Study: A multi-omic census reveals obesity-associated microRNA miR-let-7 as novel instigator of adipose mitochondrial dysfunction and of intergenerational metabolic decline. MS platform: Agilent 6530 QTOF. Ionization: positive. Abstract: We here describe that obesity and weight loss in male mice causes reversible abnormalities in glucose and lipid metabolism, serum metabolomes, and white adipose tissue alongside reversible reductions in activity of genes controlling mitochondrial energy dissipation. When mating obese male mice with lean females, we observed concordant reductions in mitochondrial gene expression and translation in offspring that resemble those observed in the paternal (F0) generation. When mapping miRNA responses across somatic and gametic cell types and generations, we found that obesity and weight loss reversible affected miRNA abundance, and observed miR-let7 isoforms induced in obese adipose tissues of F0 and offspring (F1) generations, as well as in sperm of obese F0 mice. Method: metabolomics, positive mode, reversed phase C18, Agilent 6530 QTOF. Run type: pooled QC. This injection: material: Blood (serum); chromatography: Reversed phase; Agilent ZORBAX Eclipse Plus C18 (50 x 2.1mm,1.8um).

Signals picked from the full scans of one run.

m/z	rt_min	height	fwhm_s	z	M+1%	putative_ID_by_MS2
195.123	3.79	1.4e5	7	1	1
220.118	3.79	4.5e4	12	-	-
212.149	3.79	1.7e4	7	-	-
103.040	3.79	2.1e3	12	-	-
89.060	3.79	2.0e3	17	-	-
279.137	3.87	2.5e3	12	-	-
100.076	3.91	1.3e5	20	1	7
140.068	3.91	6.2e3	16	-	-
199.144	3.91	3.9e3	16	-	-
157.083	3.91	2.9e3	11	-	-
81.938	3.91	2.1e3	126	-	-
89.507	3.95	1.2e4	160	-	-
239.149	3.97	3.9e5	6	-	-
256.176	3.97	1.9e5	11	-	-
367.150	3.97	2.8e4	16	-	-	C17H23N2O7+
89.061	3.97	3.0e3	25	-	-
205.098	4.01	8.8e5	8	1	13	C11H13N2O2+
275.111	4.01	3.6e5	8	-	-
159.091	4.01	1.2e4	8	-	-
131.070	4.01	1.7e3	8	-	-
473.176	4.05	3.5e4	11	-	-
183.097	4.09	2.2e3	11	-	-
300.202	4.13	2.7e5	7	-	-
319.137	4.16	1.3e5	9	-	-
561.228	4.16	1.9e4	9	-	-
245.100	4.16	5.3e3	12	-	-
90.508	4.16	3.2e3	159	-	-
127.038	4.16	2.2e3	14	-	-
771.293	4.24	9.6e4	12	2	72
363.163	4.24	5.3e4	7	-	-
130.159	4.28	3.4e4	12	1	8
166.086	4.36	7.9e3	9	-	-
238.108	4.40	1.7e3	17	-	-
102.127	4.40	1.7e3	77	-	-
215.125	4.44	5.1e4	12	-	-
193.143	4.44	1.9e4	12	-	-
216.132	4.44	7.5e3	9	-	-
210.169	4.44	3.9e3	9	-	-
117.092	4.44	3.8e3	9	-	-
194.141	4.48	2.9e3	12	-	-
114.067	4.56	5.4e3	36	-	-
116.070	4.60	5.5e3	9	-	-
204.123	4.60	4.6e3	12	-	-
183.101	4.60	1.7e3	32	-	-
941.454	4.64	4.0e3	11	-	-
137.132	4.68	6.6e3	8	-	-
81.071	4.68	3.3e3	6	-	-
174.112	4.70	2.0e4	8	-	-
229.041	4.70	6.1e3	8	-	-
60.046	4.70	1.8e3	52	-	-
127.112	4.74	2.6e3	6	-	-
109.101	4.74	2.6e3	8	-	-
144.982	4.78	3.1e3	36	-	-
307.095	4.80	6.8e5	6	-	-
296.149	4.80	1.0e4	6	-	-
77.039	4.80	5.5e3	8	-	-
933.460	4.84	2.2e5	11	1	61
461.155	4.84	4.5e3	8	-	-
116.071	4.88	6.1e3	16	-	-
373.104	4.92	8.4e4	7	1	16
980.908	4.92	3.3e3	9	-	-
395.148	5.00	8.6e5	12	1	18
417.130	5.00	6.7e5	7	-	-
433.102	5.00	4.7e4	12	-	-
439.174	5.08	1.6e6	12	-	-
461.156	5.08	9.4e5	7	1	20
125.000	5.08	7.1e3	19	-	-
169.027	5.08	2.4e3	14	-	-
968.697	5.11	1.1e4	19	-	-
968.497	5.11	1.1e4	14	-	-
483.199	5.15	8.3e5	12	1	23
505.182	5.15	6.1e5	9	1	22
521.153	5.15	6.2e4	12	-	-
500.224	5.15	5.3e3	14	-	-
549.208	5.19	7.5e5	7	-	-
185.115	5.19	4.4e3	7	-	-
593.234	5.23	5.4e5	7	1	26
588.279	5.23	4.1e5	7	-	-
331.207	5.23	4.4e3	12	-	-
632.306	5.27	3.7e5	9	1	30
637.261	5.27	3.4e5	9	1	28
676.331	5.31	1.9e5	7	1	31
681.287	5.31	1.5e5	7	-	-
725.313	5.31	3.6e4	9	-	-
183.101	5.35	1.3e4	12	-	-
158.003	5.35	4.0e3	40	-	-
116.070	5.39	3.1e3	12	-	-
140.068	5.39	2.2e3	9	-	-
227.129	5.43	5.6e5	7	-	-
165.091	5.43	3.1e4	19	1	5
89.060	5.43	6.8e3	17	-	-
158.964	5.43	2.1e3	21	-	-
293.137	5.47	4.2e5	7	-	-
271.155	5.47	4.0e5	9	-	-
332.207	5.51	1.1e6	7	-	-
339.168	5.51	1.7e4	7	-	-
105.046	5.51	1.7e3	9	-	-
77.039	5.55	1.2e4	14	-	-
147.080	5.55	3.1e3	9	-	-
425.215	5.59	1.9e5	14	-	-
439.180	5.59	1.9e3	17	-	-
97.969	5.63	1.8e3	49	-	-
191.104	5.67	6.5e3	7	-	-
130.050	5.67	4.3e3	12	-	-
118.087	5.67	3.5e3	86	-	-
151.110	5.67	2.9e3	12	-	-
277.145	5.67	2.6e3	21	-	-
109.099	5.67	2.3e3	17	-	-
373.272	5.70	1.2e4	12	-	-
406.204	5.70	9.3e3	7	-	-
167.013	5.70	2.0e3	53	-	-
61.008	5.70	1.8e3	53	-	-
169.120	5.70	1.8e3	17	-	-
122.054	5.74	1.1e4	157	-	-
290.269	5.74	7.1e3	7	-	-
125.986	5.74	4.0e3	56	-	-
320.185	5.78	9.7e3	13	-	-
141.959	5.78	8.7e3	53	-	-
136.052	5.78	2.5e3	65	-	-
81.522	5.78	2.5e3	41	-	-
223.169	5.82	3.8e3	18	-	-
140.068	5.86	6.3e3	63	-	-
272.260	5.86	4.4e3	18	-	-
228.268	5.88	9.2e4	6	-	-
343.294	5.88	2.6e4	8	-	-	C19H39N2O3+
365.277	5.88	2.4e4	6	-	-
182.984	5.88	5.5e3	53	-	-
451.197	5.92	3.8e3	11	-	-
524.369	5.92	2.9e3	58	-	-
178.124	5.92	1.7e3	25	-	-
274.144	5.96	8.5e3	7	-	-
89.507	5.96	6.1e3	51	-	-
106.086	5.96	2.2e3	96	-	-
619.169	6.00	5.7e3	12	-	-
302.139	6.00	5.0e3	7	-	-
647.221	6.04	2.9e4	9	1	31
250.178	6.04	1.6e4	7	-	-
318.173	6.04	1.9e3	7	-	-
691.246	6.08	1.4e4	12	-	-
341.362	6.08	2.3e3	19	-	-
227.126	6.12	4.2e4	9	-	-
205.143	6.12	1.6e4	14	-	-
195.173	6.12	9.1e3	12	-	-
87.045	6.12	6.3e3	14	-	-
219.137	6.16	3.4e3	21	-	-
256.300	6.20	2.5e5	7	-	-
158.154	6.24	4.5e4	9	-	-
342.372	6.24	1.7e4	14	1	21
479.225	6.24	6.0e3	14	-	-
223.989	6.24	2.7e3	60	-	-
276.161	6.24	2.1e3	17	-	-
333.203	6.24	1.9e3	21	-	-
114.067	6.28	4.7e3	138	-	-
353.229	6.28	1.9e3	14	-	-
298.346	6.32	1.0e4	7	-	-
249.115	6.32	2.6e3	12	-	-
323.188	6.32	1.9e3	24	-	-
367.208	6.36	3.3e3	28	1	25
351.207	6.36	2.5e3	14	-	-
380.256	6.40	1.7e4	9	-	-
261.148	6.40	1.6e4	7	-	-
423.235	6.40	1.2e4	9	1	30
503.149	6.40	2.0e3	19	-	-
482.218	6.40	1.8e3	26	-	-
149.024	6.44	8.0e3	9	-	-
332.329	6.44	6.7e3	9	-	-
473.136	6.44	5.1e3	12	-	-
487.168	6.44	4.5e3	19	1	26
493.244	6.44	2.1e3	9	1	35
243.136	6.47	2.1e3	17	-	-
156.043	6.47	2.0e3	28	-	-
337.227	6.47	1.7e3	19	-	-
326.379	6.51	6.0e5	7	1	5	C22H48N+
360.338	6.51	6.3e3	17	-	-
507.257	6.51	2.7e3	14	-	-
297.239	6.51	2.1e3	12	-	-
508.268	6.55	2.2e3	14	-	-
494.323	6.59	1.7e4	9	-	-
209.189	6.59	7.5e3	9	-	-
487.175	6.59	2.1e3	66	-	-
178.122	6.59	2.0e3	138	-	-
485.190	6.67	3.6e4	9	1	23
480.235	6.67	1.9e4	14	-	-
501.164	6.67	1.6e4	14	1	26
191.179	6.67	8.1e3	9	-	-
333.206	6.67	2.5e3	42	-	-
352.338	6.67	2.4e3	38	-	-
135.116	6.67	1.9e3	12	-	-
337.235	6.71	3.0e4	7	1	22
319.221	6.71	2.2e3	17	-	-
307.188	6.75	3.4e4	12	1	16
302.233	6.75	1.2e4	9	-	-
101.075	6.75	1.2e4	99	-	-
323.164	6.75	6.3e3	7	-	-
285.208	6.75	4.0e3	14	-	-
395.256	6.75	2.9e3	38	1	42
1034.750	6.75	2.9e3	7	-	-
351.214	6.75	2.3e3	24	-	-
281.247	6.75	2.1e3	26	-	-
864.510	6.75	1.9e3	17	-	-
